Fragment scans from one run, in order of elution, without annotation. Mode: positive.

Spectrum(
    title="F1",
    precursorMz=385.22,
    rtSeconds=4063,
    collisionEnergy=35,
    mz_array=[255.161, 277.092, 289.237, 295.106, 324.949, 326.857, 337.068, 338.960, 344.096, 349.298, 367.049],
    intensity_array=[83, 68, 39, 286, 206, 56, 65, 58, 31, 161, 999]
)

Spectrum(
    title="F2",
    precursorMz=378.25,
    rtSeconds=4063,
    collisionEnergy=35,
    mz_array=[126.838, 137.117, 152.945, 157.033, 167.090, 181.108, 198.196, 202.968, 215.976, 216.945, 219.037, 221.247, 248.041, 251.175, 282.025, 287.999, 291.219, 328.206, 337.039, 341.863, 343.157, 345.781, 346.931, 348.030, 349.929, 360.184, 360.981, 369.060],
    intensity_array=[77, 184, 193, 131, 253, 86, 74, 71, 68, 68, 202, 111, 71, 84, 75, 408, 132, 148, 205, 68, 447, 107, 254, 287, 167, 999, 362, 148]
)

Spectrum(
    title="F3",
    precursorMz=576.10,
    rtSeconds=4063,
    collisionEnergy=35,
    mz_array=[306.144, 342.312, 380.787, 388.770, 396.075, 414.229, 420.509, 449.240, 459.018, 470.897, 484.576, 487.326, 506.412, 532.531, 535.875, 558.438],
    intensity_array=[187, 258, 611, 739, 999, 268, 596, 619, 404, 386, 224, 447, 404, 349, 273, 598]
)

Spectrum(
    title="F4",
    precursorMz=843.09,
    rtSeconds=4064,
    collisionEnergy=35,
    mz_array=[529.908, 581.072, 663.490, 744.493, 799.725],
    intensity_array=[978, 529, 999, 835, 403]
)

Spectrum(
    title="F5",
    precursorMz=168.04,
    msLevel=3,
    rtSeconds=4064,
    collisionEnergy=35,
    mz_array=[110.003, 122.150, 123.936, 125.985, 126.993, 137.956, 140.149, 150.016],
    intensity_array=[982, 146, 102, 931, 105, 382, 31, 999]
)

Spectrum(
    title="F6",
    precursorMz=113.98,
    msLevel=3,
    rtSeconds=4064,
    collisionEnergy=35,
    mz_array=[95.891],
    intensity_array=[999]
)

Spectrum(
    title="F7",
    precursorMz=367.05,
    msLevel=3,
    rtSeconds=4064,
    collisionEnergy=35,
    mz_array=[255.039, 270.940, 285.140, 311.170, 331.179, 336.952, 349.155, 350.484],
    intensity_array=[138, 394, 410, 273, 168, 999, 607, 288]
)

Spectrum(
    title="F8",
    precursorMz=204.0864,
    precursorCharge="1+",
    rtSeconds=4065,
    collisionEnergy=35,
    mz_array=[95.903, 114.015, 125.992, 126.912, 137.846, 144.014, 149.998, 155.992, 167.988, 185.989],
    intensity_array=[161, 678, 199, 54, 262, 142, 98, 203, 999, 331]
)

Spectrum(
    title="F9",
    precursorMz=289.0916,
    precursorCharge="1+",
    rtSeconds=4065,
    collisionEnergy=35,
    mz_array=[126.899, 177.190, 183.081, 184.908, 186.821, 200.219, 207.240, 213.154, 215.151, 217.208, 229.069, 235.008, 240.950, 253.159, 271.131, 271.846, 273.081, 280.027, 280.758],
    intensity_array=[999, 55, 68, 94, 59, 342, 45, 104, 183, 51, 49, 102, 77, 162, 706, 115, 85, 42, 93]
)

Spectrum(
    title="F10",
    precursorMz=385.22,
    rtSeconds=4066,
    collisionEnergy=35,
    mz_array=[235.221, 242.956, 257.112, 263.214, 265.090, 274.279, 277.105, 279.190, 282.268, 294.973, 297.305, 303.712, 307.165, 325.093, 326.174, 331.260, 339.053, 341.390, 349.006, 351.214, 367.238],
    intensity_array=[65, 37, 32, 37, 61, 34, 160, 50, 31, 436, 61, 39, 42, 385, 49, 37, 81, 63, 165, 40, 999]
)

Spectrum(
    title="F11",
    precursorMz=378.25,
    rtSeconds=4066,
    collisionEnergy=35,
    mz_array=[125.109, 133.152, 135.068, 136.954, 138.893, 141.102, 153.086, 166.842, 196.840, 198.138, 205.082, 207.081, 216.013, 219.070, 235.756, 257.073, 270.784, 288.048, 288.994, 294.294, 302.915, 310.197, 331.352, 343.223, 347.230, 348.374, 360.128, 361.070],
    intensity_array=[67, 107, 82, 58, 109, 80, 83, 67, 91, 78, 108, 58, 110, 57, 153, 99, 71, 83, 105, 84, 53, 87, 73, 110, 114, 133, 999, 269]
)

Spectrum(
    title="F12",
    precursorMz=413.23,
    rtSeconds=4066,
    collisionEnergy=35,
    mz_array=[122.931, 164.138, 213.017, 229.142, 237.186, 239.213, 241.222, 255.177, 283.057, 295.294, 296.246, 298.943, 301.215, 311.328, 323.231, 324.267, 325.333, 327.132, 339.205, 353.016, 366.075, 377.393, 395.333, 399.297],
    intensity_array=[37, 31, 36, 35, 53, 68, 72, 118, 76, 37, 185, 83, 30, 68, 64, 65, 244, 95, 79, 60, 58, 124, 999, 45]
)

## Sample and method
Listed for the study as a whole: food metagenome, blank sample
MS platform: LTQ-FT (Thermo Fisher Scientific)
Run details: food: Honey; organism: food metagenome
Title: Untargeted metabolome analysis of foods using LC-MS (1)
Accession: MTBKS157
